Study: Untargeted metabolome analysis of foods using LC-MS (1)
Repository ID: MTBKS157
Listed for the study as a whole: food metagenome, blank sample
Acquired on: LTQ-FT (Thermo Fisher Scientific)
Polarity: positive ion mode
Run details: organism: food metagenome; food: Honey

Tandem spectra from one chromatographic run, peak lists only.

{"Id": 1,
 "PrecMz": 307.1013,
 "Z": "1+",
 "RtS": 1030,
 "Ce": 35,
 "masses": [117.0376, 126.8604, 144.9629, 162.9709, 181.0398, 199.0126, 202.9457, 204.2157, 210.9489, 222.9865, 224.9260, 228.9860, 235.0559, 240.9723, 243.0419, 253.0312, 258.8411, 261.0532, 271.0381, 278.9517, 288.9906],
 "heights": [3, 7, 10, 9, 3, 8, 3, 3, 3, 5, 2, 8, 2, 8, 10, 6, 4, 10, 31, 7, 100]}

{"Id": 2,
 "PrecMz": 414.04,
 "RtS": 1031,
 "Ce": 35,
 "masses": [294.0928, 324.0567, 365.8127, 377.7666, 395.9515],
 "heights": [18, 100, 4, 6, 16]}

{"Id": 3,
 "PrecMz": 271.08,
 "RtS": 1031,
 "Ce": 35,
 "masses": [84.9958, 94.9003, 99.0703, 108.8801, 124.9835, 126.9791, 138.8982, 145.0615, 147.0634, 150.9666, 152.9739, 156.8842, 157.9513, 163.1454, 164.9446, 173.0818, 178.8939, 180.9779, 183.0776, 186.7798, 189.1371, 190.0563, 193.1243, 195.1942, 202.9992, 205.1452, 206.9935, 211.0702, 217.1033, 223.1270, 225.0991, 226.9676, 235.0750, 241.1736, 243.0131, 253.1091],
 "heights": [2, 3, 4, 14, 4, 31, 3, 3, 5, 3, 2, 5, 2, 7, 2, 3, 3, 13, 2, 5, 8, 3, 9, 5, 7, 7, 14, 12, 5, 9, 12, 3, 34, 11, 8, 100]}

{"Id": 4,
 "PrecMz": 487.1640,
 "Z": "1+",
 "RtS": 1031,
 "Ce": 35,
 "masses": [145.9345, 181.9372, 223.9886, 254.1729, 258.7491, 260.0074, 272.0103, 288.7599, 306.9492, 308.1616, 325.2461, 326.0000, 331.2789, 362.2304, 382.4075, 395.6920, 434.0909, 452.2975, 471.1122],
 "heights": [2, 3, 4, 3, 7, 4, 6, 3, 4, 8, 52, 100, 7, 24, 4, 5, 20, 10, 7]}

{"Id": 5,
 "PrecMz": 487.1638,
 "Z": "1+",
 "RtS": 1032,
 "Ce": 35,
 "masses": [144.9418, 259.0298, 270.9311, 288.3099, 288.9619, 324.9577, 451.0817, 469.3045],
 "heights": [2, 3, 6, 3, 23, 100, 7, 5]}

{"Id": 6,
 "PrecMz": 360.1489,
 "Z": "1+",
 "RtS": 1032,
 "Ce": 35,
 "masses": [144.9644, 162.8796, 179.9807, 197.9459, 259.0145, 288.9633, 324.8695, 332.1839, 341.9956, 342.9442],
 "heights": [2, 5, 4, 3, 2, 8, 100, 6, 19, 6]}

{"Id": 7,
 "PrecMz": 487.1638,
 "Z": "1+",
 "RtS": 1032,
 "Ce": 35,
 "masses": [153.9828, 164.9240, 181.9076, 217.2132, 224.0229, 226.2788, 241.0577, 242.2473, 247.1128, 252.8835, 259.0293, 260.2782, 271.0789, 288.8477, 290.0526, 307.9414, 325.0804, 326.0037, 337.0997, 337.8690, 362.1638, 366.4411, 380.3058, 387.8871, 396.8080, 397.6680, 398.9519, 414.1837, 428.2520, 430.5217, 434.3367, 440.6777, 452.1969, 468.7138, 470.5211, 471.4206],
 "heights": [5, 10, 14, 5, 5, 5, 8, 23, 4, 4, 4, 4, 11, 41, 16, 9, 100, 96, 7, 2, 4, 7, 11, 8, 9, 18, 2, 4, 6, 5, 5, 4, 13, 7, 33, 9]}

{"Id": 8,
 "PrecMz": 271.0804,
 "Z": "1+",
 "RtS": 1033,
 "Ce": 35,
 "masses": [97.0068, 99.0312, 108.9844, 111.0688, 126.9671, 135.0124, 145.0792, 147.0377, 151.0385, 153.0307, 161.0189, 162.9144, 165.1057, 169.0458, 173.0113, 177.0770, 178.9629, 181.0265, 182.9978, 189.0372, 193.1138, 195.1095, 196.9909, 198.9669, 205.0201, 207.0747, 211.0924, 213.1251, 217.1357, 222.9383, 225.0693, 229.2083, 235.1229, 241.2569, 243.0608, 253.0230],
 "heights": [6, 3, 8, 4, 24, 6, 5, 3, 3, 5, 4, 7, 5, 5, 4, 4, 3, 9, 3, 6, 21, 5, 5, 5, 13, 12, 20, 7, 4, 11, 18, 2, 35, 6, 14, 100]}

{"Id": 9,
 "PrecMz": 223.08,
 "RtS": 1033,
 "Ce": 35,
 "masses": [80.9340, 96.9617, 119.1107, 126.9085, 130.9022, 135.0674, 139.0383, 144.9448, 146.9664, 149.0872, 154.9174, 158.9422, 160.9710, 162.9817, 164.9838, 169.0297, 177.0040, 179.0220, 181.0999, 186.9184, 192.9965, 195.0749, 204.9691, 207.0499],
 "heights": [7, 5, 2, 6, 2, 2, 4, 3, 3, 4, 2, 5, 3, 6, 3, 5, 48, 3, 6, 34, 6, 10, 100, 4]}

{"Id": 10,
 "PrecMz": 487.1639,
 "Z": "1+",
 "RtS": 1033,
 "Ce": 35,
 "masses": [162.9039, 199.1717, 252.9935, 258.9120, 271.0547, 289.1444, 306.8699, 325.0007, 427.1643, 451.1844, 468.2854, 469.4969],
 "heights": [3, 2, 3, 4, 4, 16, 6, 100, 2, 6, 2, 3]}

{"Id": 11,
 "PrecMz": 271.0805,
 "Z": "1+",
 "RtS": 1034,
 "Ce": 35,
 "masses": [81.0162, 96.9078, 98.9759, 108.9769, 110.9474, 122.9126, 126.9343, 128.9361, 137.0822, 141.0200, 143.0472, 144.9572, 147.0418, 151.0609, 163.0468, 165.0103, 173.0258, 174.9551, 181.0502, 185.0785, 187.0501, 189.0751, 193.0819, 197.0518, 199.0003, 205.0146, 207.0479, 211.0679, 212.9747, 217.0760, 223.1260, 225.0490, 235.0446, 241.0960, 243.1445, 253.0796],
 "heights": [3, 3, 4, 16, 8, 4, 32, 4, 6, 4, 4, 11, 4, 4, 6, 6, 6, 4, 10, 4, 5, 5, 19, 7, 3, 7, 12, 16, 7, 3, 8, 16, 37, 46, 14, 100]}

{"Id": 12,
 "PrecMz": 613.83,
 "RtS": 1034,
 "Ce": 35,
 "masses": [355.3061, 442.7512, 443.4510],
 "heights": [31, 40, 100]}

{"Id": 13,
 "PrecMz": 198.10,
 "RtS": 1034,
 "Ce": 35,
 "masses": [162.8434, 179.9069, 180.8580],
 "heights": [21, 100, 8]}

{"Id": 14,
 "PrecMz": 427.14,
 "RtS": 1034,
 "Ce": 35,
 "masses": [198.9280, 213.1783, 229.0876, 246.8350, 258.7320, 264.8582, 268.8171, 270.2876, 271.0709, 279.1067, 288.8678, 300.8928, 306.9283, 314.9979, 318.9481, 325.0175, 327.1263, 336.9506, 345.3506, 346.2361, 360.7944, 365.3422, 366.8467, 368.8719, 372.9303, 380.3784, 381.3467, 382.9184, 385.0779, 388.8713, 391.0079, 397.1050, 403.3056, 408.9120, 410.3904, 418.2076],
 "heights": [15, 4, 21, 23, 6, 100, 8, 3, 17, 5, 18, 4, 35, 9, 5, 44, 4, 10, 4, 7, 11, 8, 9, 3, 11, 5, 14, 17, 9, 10, 11, 13, 4, 76, 9, 5]}

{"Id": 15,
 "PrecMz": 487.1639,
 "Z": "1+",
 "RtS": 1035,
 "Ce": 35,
 "masses": [162.8513, 252.9233, 270.9877, 288.8923, 325.0819, 353.0498, 388.7130, 397.0454, 406.2325, 427.2696, 445.4688, 448.4804, 451.0961, 457.7364],
 "heights": [5, 4, 5, 28, 100, 2, 2, 17, 4, 3, 2, 2, 13, 2]}

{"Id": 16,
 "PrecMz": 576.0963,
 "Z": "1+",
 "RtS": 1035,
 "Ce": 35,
 "masses": [294.3291, 324.0632, 395.9163, 413.7864, 456.2042, 468.0714, 486.1451, 486.9944, 516.1116, 521.4709, 558.0247],
 "heights": [4, 12, 28, 7, 25, 3, 100, 4, 8, 3, 19]}

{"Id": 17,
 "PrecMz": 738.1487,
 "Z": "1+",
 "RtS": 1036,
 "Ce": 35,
 "masses": [233.9696, 282.3049, 293.8933, 306.1717, 336.2719, 359.7190, 396.0121, 397.1346, 398.1304, 406.1517, 407.7111, 413.8502, 428.1462, 438.1317, 456.1526, 468.0665, 486.0517, 497.9431, 503.9685, 517.0447, 528.0457, 539.9116, 557.7824, 558.4382, 575.9132, 618.0953, 629.6122, 630.3132, 648.0054, 648.9698, 656.6158, 672.9374, 678.1794, 701.9980, 719.9793],
 "heights": [4, 2, 3, 8, 3, 6, 57, 4, 3, 3, 2, 9, 3, 7, 100, 15, 65, 8, 5, 2, 14, 20, 53, 4, 38, 9, 8, 2, 86, 4, 4, 3, 2, 3, 54]}

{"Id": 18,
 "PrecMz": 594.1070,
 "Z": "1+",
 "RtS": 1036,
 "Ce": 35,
 "masses": [257.1348, 413.2754, 491.7137, 503.5446, 522.1535, 558.4606, 575.3071, 576.2549],
 "heights": [8, 17, 11, 11, 13, 49, 100, 24]}

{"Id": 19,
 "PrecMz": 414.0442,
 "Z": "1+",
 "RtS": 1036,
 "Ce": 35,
 "masses": [288.9134, 295.0696, 307.0364, 324.1258, 325.0162, 331.2981, 341.1595, 349.0323, 355.0161, 378.8563, 385.0594, 396.1888, 397.1569],
 "heights": [2, 12, 3, 31, 100, 3, 2, 4, 9, 10, 3, 6, 19]}

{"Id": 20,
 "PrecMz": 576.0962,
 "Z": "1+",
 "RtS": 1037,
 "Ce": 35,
 "masses": [294.1851, 306.2090, 307.1698, 324.0057, 347.8185, 366.2993, 395.8763, 396.9401, 413.3727, 414.0692, 444.7305, 456.1641, 461.3304, 486.1146, 504.5435, 515.8621, 523.2192, 532.1634, 533.2761, 540.3611, 557.2156, 557.9853],
 "heights": [4, 7, 6, 2, 3, 5, 35, 9, 17, 5, 4, 41, 8, 100, 7, 3, 6, 4, 3, 3, 16, 19]}

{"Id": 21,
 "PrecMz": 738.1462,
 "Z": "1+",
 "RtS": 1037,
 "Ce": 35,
 "masses": [276.0063, 306.0698, 329.9753, 348.2522, 356.1818, 377.8602, 395.9472, 414.0610, 456.1425, 468.1298, 473.7233, 485.8988, 491.6934, 539.1606, 539.9324, 557.0694, 557.9108, 566.4453, 575.8354, 576.5012, 583.9651, 618.3571, 619.2411, 648.0858, 702.0760, 720.3693],
 "heights": [6, 29, 4, 5, 8, 23, 100, 6, 98, 5, 6, 30, 7, 7, 29, 11, 39, 11, 27, 3, 4, 23, 9, 31, 11, 5]}

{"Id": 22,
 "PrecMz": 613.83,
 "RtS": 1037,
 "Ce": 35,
 "masses": [281.2464, 433.0905, 442.8286, 451.8554, 523.4471, 530.2352, 578.1625, 595.2100],
 "heights": [76, 26, 27, 100, 34, 29, 36, 54]}

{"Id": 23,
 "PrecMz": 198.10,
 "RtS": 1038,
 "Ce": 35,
 "masses": [162.9777, 170.0216, 179.9418, 180.9861],
 "heights": [23, 2, 100, 6]}

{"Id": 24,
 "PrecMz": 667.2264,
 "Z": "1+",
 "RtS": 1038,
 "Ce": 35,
 "masses": [283.3431, 288.8570, 324.2728, 325.3281, 375.3363, 407.3412, 441.0811, 488.2603, 503.4137, 519.9623, 576.5899, 631.4244, 647.8492, 649.2433],
 "heights": [24, 9, 8, 100, 24, 37, 12, 8, 7, 17, 14, 50, 17, 48]}

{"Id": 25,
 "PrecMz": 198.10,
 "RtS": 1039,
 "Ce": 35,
 "masses": [162.8056, 179.9658, 180.8549],
 "heights": [25, 100, 8]}

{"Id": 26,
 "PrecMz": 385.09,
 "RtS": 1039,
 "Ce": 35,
 "masses": [222.8760, 258.9178, 264.8232, 276.9899, 288.7944, 294.9399, 307.1288, 319.1505, 324.9801, 330.9344, 336.9122, 348.4316, 349.1450, 367.0420],
 "heights": [6, 12, 6, 33, 3, 80, 5, 5, 52, 4, 10, 5, 34, 100]}

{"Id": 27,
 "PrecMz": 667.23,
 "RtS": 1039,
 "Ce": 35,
 "masses": [320.8710, 468.0212, 487.1962, 541.3720, 588.3522, 620.4611, 631.3777, 640.2059, 649.2117],
 "heights": [11, 34, 11, 54, 13, 37, 91, 31, 100]}

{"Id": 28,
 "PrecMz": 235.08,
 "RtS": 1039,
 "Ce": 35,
 "masses": [96.9165, 108.8875, 114.9226, 126.9721, 139.0157, 144.9941, 146.8498, 156.9419, 161.0359, 163.0130, 165.0322, 170.9266, 175.0575, 179.0601, 181.0771, 186.8615, 189.0025, 190.9839, 193.0940, 199.0470, 205.0520, 207.0028, 216.9857],
 "heights": [2, 3, 4, 3, 10, 12, 3, 4, 4, 3, 5, 5, 8, 18, 7, 3, 24, 4, 7, 31, 6, 22, 100]}

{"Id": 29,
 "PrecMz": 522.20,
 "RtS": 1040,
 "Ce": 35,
 "masses": [256.2580, 270.9484, 294.2145, 325.0430, 360.2438, 366.2753, 430.7227, 440.8087, 486.2723, 486.9557, 504.3260],
 "heights": [4, 16, 8, 48, 43, 19, 6, 25, 21, 23, 100]}

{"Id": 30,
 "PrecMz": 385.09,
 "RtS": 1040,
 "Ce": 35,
 "masses": [222.8925, 259.0469, 265.0195, 277.0514, 294.9822, 300.9683, 307.0334, 318.9197, 325.0320, 330.6671, 336.8838, 349.0448, 367.0147],
 "heights": [7, 11, 9, 36, 69, 2, 6, 4, 74, 3, 6, 42, 100]}
